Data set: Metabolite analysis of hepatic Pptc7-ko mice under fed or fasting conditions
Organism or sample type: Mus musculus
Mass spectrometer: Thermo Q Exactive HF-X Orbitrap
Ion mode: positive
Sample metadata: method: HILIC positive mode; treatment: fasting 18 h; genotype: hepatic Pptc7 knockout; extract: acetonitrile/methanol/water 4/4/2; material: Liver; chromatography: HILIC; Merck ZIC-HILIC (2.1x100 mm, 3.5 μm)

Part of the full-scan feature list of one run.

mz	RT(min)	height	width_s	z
212.058	1.99	2.7e6	11	1
514.283	1.99	1.7e6	13	-
306.206	1.99	7.2e5	6	1
210.087	1.99	5.2e5	29	-
130.050	1.99	3.5e5	8	-
246.152	2.00	8.0e5	15	-
234.040	2.00	4.3e5	10	-
370.294	2.00	3.2e5	11	-
809.521	2.01	4.2e5	10	1
420.237	2.01	3.6e5	10	-
152.037	2.01	3.4e5	11	-
515.286	2.02	5.0e5	12	-
219.133	2.02	4.5e5	10	-
137.059	2.03	1.4e6	21	-
74.097	2.03	1.3e6	8	-
104.993	2.05	1.9e6	11	-
177.088	2.05	1.0e6	19	-
129.066	2.05	6.3e5	8	-
462.266	2.06	2.8e6	59	-
430.367	2.06	1.9e6	8	1
550.265	2.06	1.8e6	15	1
233.099	2.09	1.9e6	16	-
356.351	2.11	1.3e6	10	1
521.334	2.11	4.9e5	4	-
270.123	2.12	4.8e5	7	-
585.373	2.12	4.5e5	13	-
190.053	2.12	3.2e5	16	-
74.097	2.13	1.3e6	3	-
99.056	2.14	9.3e5	74	-
392.191	2.14	4.5e5	7	-
127.087	2.14	3.2e5	24	-
358.367	2.15	7.1e5	11	1
414.173	2.15	6.8e5	6	-
74.097	2.16	1.3e6	5	-
71.061	2.16	1.1e6	32	-
128.107	2.16	9.2e5	68	-
293.190	2.16	8.1e5	11	2
90.092	2.18	7.2e5	180	-
139.050	2.19	5.5e5	21	-
745.556	2.20	6.4e5	43	-
